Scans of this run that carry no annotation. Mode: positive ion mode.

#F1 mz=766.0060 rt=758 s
766.011 100
764.362 3
757.527 5
748.661 3
736.983 5
724.966 3
697.306 5
684.868 6
677.406 3
677.226 3
651.414 6
589.417 4
550.372 3
545.415 4
495.359 3
494.934 3
380.308 3
376.424 6
346.245 3
177.114 3
176.994 4
164.932 7
59.048 4

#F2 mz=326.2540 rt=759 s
311.168 42
296.147 34
286.121 32
285.107 85
268.991 100
268.975 42
268.002 31
267.012 61
256.260 31
253.952 29
252.954 55
251.970 47
239.161 31
230.094 61
226.160 39
215.913 31
214.223 50
208.034 37
205.191 32
187.110 35
158.158 52
149.130 31
148.104 53
137.015 39
134.992 29
127.042 29
91.056 29
84.966 39

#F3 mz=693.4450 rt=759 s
693.441 100
651.259 7
647.449 9
634.173 12
619.418 8
609.814 7
603.977 9
574.312 9
462.286 9
453.201 11
449.195 7
397.341 6
391.263 10
389.095 8
349.241 16
315.000 7
270.805 15
239.036 15
59.051 8

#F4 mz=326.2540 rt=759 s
310.166 23
298.146 24
286.108 23
285.291 20
285.266 22
285.104 100
285.054 27
284.306 26
283.249 20
273.028 26
268.990 73
267.009 20
266.997 59
252.959 33
250.969 20
239.091 21
227.076 19
226.163 19
203.063 22
186.220 20
185.127 20
185.118 32
184.985 24
180.075 27
173.134 19
155.859 30
133.069 19
58.067 20

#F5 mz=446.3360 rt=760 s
437.914 35
407.247 33
385.253 33
383.154 33
382.289 35
348.039 63
345.080 61
343.009 35
342.028 100
337.305 41
325.993 39
321.178 52
315.184 37
315.101 37
313.298 50
302.070 37
281.204 41
259.095 65
239.244 48
181.034 33
175.153 61
149.068 63
148.063 37
144.987 35
123.114 39

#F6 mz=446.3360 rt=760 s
446.334 100
406.958 49
406.309 73
405.357 54
405.223 49
404.274 70
326.991 57
265.248 54
245.090 59
229.047 70
183.085 57
147.066 54

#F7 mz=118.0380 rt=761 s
103.041 5
91.051 5
78.042 11
77.041 100
59.049 5
58.069 6
58.061 4
51.029 27

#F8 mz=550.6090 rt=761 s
514.971 40
469.254 56
461.244 47
452.258 40
380.239 44
339.202 60
312.226 49
311.299 40
296.333 53
151.156 100

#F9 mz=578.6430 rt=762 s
538.404 49
525.493 61
520.337 44
497.294 68
497.088 46
445.277 61
417.323 49
405.314 49
365.214 63
344.222 59
320.325 63
315.196 56
309.327 49
302.086 44
301.084 100
295.092 46
267.161 44
259.095 61

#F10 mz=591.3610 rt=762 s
586.429 16
574.491 17
574.455 14
569.377 14
543.381 29
534.299 13
517.376 12
516.292 12
511.498 19
510.806 19
509.814 13
471.384 12
461.312 15
402.263 100
371.092 24
350.978 13
336.773 34
305.136 20
286.120 12
283.907 15
279.227 12
269.869 16
250.954 17
250.180 18
233.181 16
194.153 12
135.068 14

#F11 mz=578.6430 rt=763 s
561.413 35
539.325 32
538.391 32
534.278 35
507.210 32
498.266 40
496.661 32
496.307 44
480.335 37
469.349 51
461.171 37
457.457 35
455.906 40
439.386 35
438.289 47
397.985 32
394.236 75
323.148 58
275.077 61
268.161 51
263.189 100
257.828 35
198.085 33
195.139 75
192.952 54
173.066 44
159.998 65

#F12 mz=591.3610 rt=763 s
532.384 64
510.996 59
473.114 57
471.461 41
418.262 55
395.269 41
291.124 48
290.173 52
252.125 41
173.016 43
156.147 45
57.035 100

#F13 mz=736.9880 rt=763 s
736.995 100
699.506 2
696.433 1
691.310 1
606.229 1
469.280 1
417.230 2
371.210 1
348.218 2
231.161 3
195.140 2
175.131 8
151.149 3
115.079 2

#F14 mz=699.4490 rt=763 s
699.441 100
685.748 4
683.517 3
682.443 4
671.752 6
661.380 4
653.314 5
641.938 3
635.481 6
628.195 3
612.893 4
537.364 3
531.190 3
519.255 6
491.024 7
483.376 4
440.879 10
423.035 4
421.355 4
405.249 4
397.250 4
353.226 3
350.183 5
236.881 4
233.114 5
229.141 4
217.081 5
117.099 4

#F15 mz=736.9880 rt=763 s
736.997 100
735.372 2
729.477 2
718.801 2
697.435 1
695.238 2
679.337 2
658.271 2
654.956 2
652.563 2
643.994 2
629.924 1
629.763 2
622.306 2
587.021 2
571.766 1
555.199 1
551.278 2
514.792 2
490.052 1
452.880 2
406.290 2
366.811 2
329.189 2
308.185 2
260.166 2
117.090 1
117.057 1

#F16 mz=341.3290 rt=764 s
327.106 4
301.079 23
299.100 4
285.158 6
275.183 5
274.111 4
261.157 5
258.270 4
257.270 100
257.109 6
256.277 5
256.265 16
242.193 4
229.038 5
210.935 5
198.184 4
187.193 5
178.081 5
165.099 10
131.132 5
129.028 7
117.112 4
116.110 6
116.105 4
102.096 6
102.088 5
102.071 4
80.947 5

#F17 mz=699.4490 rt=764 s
699.454 100
679.424 3
678.719 3
641.940 2
612.413 3
572.040 3
571.833 3
570.464 3
545.324 3
496.308 5
442.272 2
439.048 3
422.838 3
403.214 3
386.837 2
296.297 3
267.144 3
255.211 5
255.150 3
254.818 3
185.076 3
169.099 2
89.061 3

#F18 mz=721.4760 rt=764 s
721.467 100
704.497 6
681.381 6
678.477 6
674.454 6
663.460 6
636.946 12
611.416 6
610.391 5
596.087 5
555.235 8
517.242 6
425.741 10
403.111 6
377.353 6
373.188 7
341.319 8
266.118 8
143.065 6
123.113 6
64.974 5

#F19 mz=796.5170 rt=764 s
796.522 100
755.421 2
736.469 3
709.374 3
705.440 3
642.389 3
619.763 3
613.819 3
497.759 4
495.395 3
461.373 3
455.503 6
367.336 3
303.093 3
293.167 3
263.203 2
173.117 3
117.087 3

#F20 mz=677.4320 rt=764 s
655.092 52
641.420 41
630.484 30
618.384 100
617.492 56
601.241 40
594.977 54
557.428 41
549.373 33
543.798 30
538.660 29
523.402 32
447.326 60
425.697 32
359.192 29
342.212 38
300.993 40
287.147 30
233.176 29
192.945 32
188.130 32
181.085 48
167.105 33

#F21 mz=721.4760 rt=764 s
693.472 50
692.482 100
680.401 36
675.411 46
655.908 46
650.432 42
636.434 40
633.506 40
605.142 36
599.986 40
554.307 42
532.794 60
529.716 36
516.343 38
505.301 60
488.282 46
460.333 40
451.279 36
444.371 36
375.217 38
280.204 42
199.135 36
159.101 66
80.949 40

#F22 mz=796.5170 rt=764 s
796.510 100
793.534 2
779.585 2
753.961 2
737.499 2
670.763 4
615.675 2
592.223 2
565.488 4
405.207 2
373.753 4
336.244 3
240.867 2

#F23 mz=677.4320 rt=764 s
660.338 36
636.313 32
633.953 34
631.421 63
624.066 100
623.963 25
619.428 36
602.037 26
593.483 30
531.553 33
522.530 25
481.274 36
468.198 37
449.294 30
447.284 26
438.270 27
427.262 27
423.202 34
374.228 67
313.096 60
311.302 47
102.059 32

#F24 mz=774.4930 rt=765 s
774.484 100
752.498 10
737.517 8
734.964 6
734.195 8
716.451 48
656.949 12
648.878 6
639.314 6
571.248 10
560.320 10
518.046 6
460.353 6
453.102 15
415.867 8
384.312 9
365.994 6
360.246 6
333.163 6
276.190 12
267.136 6
260.102 8
195.138 9
159.147 19
87.056 6

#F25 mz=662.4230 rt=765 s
636.447 100
622.233 32
618.299 23
605.480 42
599.475 26
563.293 29
563.059 23
551.329 31
518.273 23
514.375 27
499.079 27
493.208 26
479.365 32
471.684 26
431.316 29
365.228 30
326.869 23
311.158 39
271.253 47
259.115 51
138.012 30

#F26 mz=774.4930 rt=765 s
774.502 100
730.058 1
677.842 1
664.429 2
606.468 2
602.446 2
481.340 1
423.228 1
419.227 1
415.224 1
413.268 2
397.286 2
390.299 1
373.208 1
371.826 2
269.985 1
186.124 1
177.104 2
101.062 1
99.080 2
96.929 2

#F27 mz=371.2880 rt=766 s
365.249 4
327.020 4
267.012 19
257.230 9
219.989 7
195.180 8
185.131 4
183.101 5
178.963 9
175.174 4
175.151 5
147.025 5
142.950 5
130.058 8
129.061 44
129.053 48
125.135 4
112.042 4
111.047 100
109.068 11
101.063 30
101.056 27
101.025 5
91.053 5
83.054 5

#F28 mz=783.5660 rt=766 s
737.484 4
414.288 7
414.264 10
413.268 41
394.327 4
394.295 14
393.299 100
222.055 2

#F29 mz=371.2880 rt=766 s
364.290 3
353.297 3
353.206 5
352.083 3
323.182 3
249.186 4
230.124 3
229.163 4
219.997 3
210.125 3
203.185 3
203.175 4
201.160 3
189.164 4
178.968 9
161.134 4
130.064 9
130.056 4
129.064 6
129.054 49
111.044 100
109.102 4
101.067 6
101.059 30
91.054 3
83.051 11
57.071 3
55.054 3

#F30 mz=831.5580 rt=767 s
831.556 100
818.586 5
803.433 4
778.587 4
702.142 4
696.428 4
505.338 4
503.105 5
462.365 3
456.994 8
442.308 5
441.298 4
415.027 4
414.263 5
413.269 4
372.193 5
361.273 5
355.097 5
355.078 18
355.063 11
281.062 22
255.004 4
235.162 4
221.084 3
211.218 9
175.127 4

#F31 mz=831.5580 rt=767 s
831.557 100
824.976 4
823.494 13
788.835 10
772.398 4
722.993 5
550.974 4
503.118 17
488.666 9
452.206 6
443.320 6
441.296 8
432.347 5
429.108 5
416.048 5
414.283 13
414.254 4
413.272 11
355.070 25
301.141 4
296.114 8
281.055 5
223.891 5
221.084 9
207.030 4
176.143 5
175.136 5
159.135 4

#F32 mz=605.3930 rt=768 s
605.386 100
588.218 52
587.465 46
577.352 48
560.382 39
559.414 52
547.354 41
511.197 48
489.284 32
389.258 64
378.204 32
319.310 50
317.102 36
268.212 32
263.148 34
249.070 34
175.044 73

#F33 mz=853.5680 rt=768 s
828.173 41
811.986 43
801.867 66
795.918 52
732.991 55
666.751 70
660.587 41
627.197 41
620.905 48
579.191 75
577.657 84
574.373 45
413.265 100
374.170 41
301.146 45
159.119 48
130.851 43

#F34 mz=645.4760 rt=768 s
628.954 49
627.498 72
617.874 51
611.419 62
589.463 49
563.935 69
562.430 56
526.851 62
434.429 54
413.300 49
396.243 59
372.158 100
368.148 51
307.097 51
279.120 46
236.098 62
221.155 56
221.128 46
203.141 62
133.100 49
107.968 62
60.054 54

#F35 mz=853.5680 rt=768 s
853.575 100
830.865 5
811.481 4
761.980 4
705.285 6
674.369 4
630.429 5
580.523 4
483.351 5
216.195 10
195.147 4

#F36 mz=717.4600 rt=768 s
717.453 100
700.337 5
689.103 4
667.304 4
661.794 4
613.353 5
578.497 4
515.261 4
491.387 11
474.128 5
457.141 4
432.319 6
367.209 4
341.344 5
316.042 4
222.130 6
191.184 7
177.108 4
157.105 5
131.068 5

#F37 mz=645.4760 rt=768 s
643.092 100
606.304 51
605.306 57
604.361 51
583.384 80
523.842 71
523.164 71
516.200 57
506.021 69
456.914 69
453.334 57
429.231 74
371.180 77
355.315 83
341.057 57
337.133 77
297.216 60
272.175 57
59.059 51

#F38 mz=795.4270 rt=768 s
795.425 100
710.507 3
708.476 3
686.444 5
644.810 3
584.975 4
467.242 4
430.245 5
421.301 3
408.918 4
407.377 3
316.110 4
274.944 3

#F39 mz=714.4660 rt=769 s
696.492 21
686.936 18
686.446 100
685.959 17
676.524 27
671.466 20
628.223 23
546.319 36
545.356 26
515.102 18
489.202 26
447.303 17
422.204 17
387.148 17
381.282 17
345.130 17
317.201 19
265.169 26
221.139 28
213.015 20
193.129 18
159.106 27
137.143 35
117.095 23
117.057 18
108.084 19
64.981 18
59.050 21

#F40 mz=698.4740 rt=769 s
694.327 79
670.972 53
670.444 81
665.425 64
664.442 100
663.496 55
661.949 60
661.542 51
658.935 60
631.377 81
587.078 60
579.123 64
562.859 51
539.210 43
471.343 60
467.298 51
467.219 55
466.219 53
458.805 85
458.762 43
450.765 55
436.998 53
382.213 66
349.265 57
333.211 43
165.118 55
119.083 55
86.057 57

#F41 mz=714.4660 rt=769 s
686.942 58
686.459 44
686.435 98
679.525 100
658.468 53
656.501 100
547.352 44
513.948 47
509.290 58
433.224 58
423.212 44
402.309 47
397.211 47
391.218 67
383.213 62
374.305 53
292.186 47
263.048 49
140.070 42

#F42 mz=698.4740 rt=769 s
698.471 74
683.008 34
670.948 22
670.437 26
665.439 100
664.439 20
655.922 20
652.916 23
642.463 22
641.446 34
641.424 45
595.479 21
591.797 22
581.438 22
528.409 26
519.331 26
519.287 30
500.396 27
485.333 20
474.275 20
447.384 25
447.244 23
393.079 22
295.051 20
271.134 30

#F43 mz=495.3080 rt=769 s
454.233 15
440.278 17
439.279 100
439.266 36
417.373 17
362.338 16
349.238 18
342.186 15
327.139 45
285.991 15
285.272 21
281.138 22
277.206 15
277.118 15
225.080 19
224.877 19
223.151 21
206.842 15
200.244 44
193.056 27
133.087 41
109.024 20

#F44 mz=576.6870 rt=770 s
573.651 54
566.693 46
566.653 56
549.358 49
531.205 46
530.404 73
495.418 59
473.321 51
470.303 46
463.975 46
463.832 78
423.222 68
421.283 49
406.322 44
318.200 49
287.275 56
279.192 68
264.910 49
250.184 44
243.060 44
221.149 49
147.123 100

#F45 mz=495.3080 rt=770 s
487.169 16
478.396 39
461.949 24
455.304 23
439.266 100
423.322 19
409.205 33
393.292 15
393.267 15
335.162 16
328.145 19
327.142 82
324.207 19
283.182 20
283.170 19
267.176 15
265.185 15
235.099 16
234.036 16
209.121 23
176.014 17
134.106 19
133.087 44
133.081 16
133.060 15
109.027 15
95.083 15
69.069 15

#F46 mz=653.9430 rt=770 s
653.944 24
620.914 48
617.472 22
613.911 23
613.381 22
613.246 20
608.374 20
608.191 25
598.906 23
588.902 29
579.452 23
571.924 22
534.398 60
534.364 22
531.230 20
462.285 21
430.151 22
429.286 22
388.329 48
376.117 24
361.209 22
282.899 20
229.196 20
217.147 28
196.867 23
174.025 20
101.085 100
89.066 34

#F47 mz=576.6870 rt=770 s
559.387 46
549.259 88
537.298 49
537.253 61
536.357 51
516.336 71
514.485 63
514.340 44
513.094 46
451.292 46
431.681 46
423.210 100
417.393 51
361.053 44
360.184 54
357.179 49
321.124 100
289.095 85
259.167 63
258.819 61
212.109 73
195.102 44
135.114 80
122.036 61

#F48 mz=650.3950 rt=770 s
633.369 25
631.364 57
622.403 24
621.433 87
620.907 24
593.446 27
526.385 27
522.925 27
486.187 24
454.021 31
432.246 37
405.120 100
358.167 25
341.181 27
319.230 27
283.173 28
215.140 54
215.131 24
177.117 25
175.144 24
175.001 24
161.118 35
142.949 27
125.128 40
57.031 28

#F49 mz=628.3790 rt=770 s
617.515 40
613.618 37
599.401 48
588.393 47
566.713 92
545.370 38
528.318 35
503.128 100
425.286 32
422.988 40
396.906 33
395.911 40
389.141 45
371.102 40
357.317 40
357.075 42
355.076 35
320.306 48
307.228 38
276.813 33
153.097 35
151.082 50
149.031 83
133.092 40
133.083 47
117.088 30
89.059 47
87.042 47

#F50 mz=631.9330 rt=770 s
615.446 22
613.883 38
598.401 100
570.697 22
570.376 26
568.378 28
533.334 23
495.367 27
488.339 35
446.069 32
427.474 26
415.306 26
373.089 22
371.365 22
329.155 33
293.164 26
169.098 23
144.076 83
133.089 31
129.022 22
117.089 25
115.079 35
97.065 23
85.104 35
55.060 22

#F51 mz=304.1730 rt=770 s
286.218 33
275.159 44
261.150 46
261.116 39
249.134 33
248.147 33
247.149 58
245.079 33
235.141 37
234.133 32
233.127 100
232.121 42
223.986 77
220.114 67
150.069 32
123.117 35
108.091 49

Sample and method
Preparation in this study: Root exudates analyzed by UPLC coupled to Xevo G2-XS Q-TOF mass spectrometer in fast DDA mode.
Run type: pooled QC
Data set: CoverCrop RootExudates LCMS/MS DDA
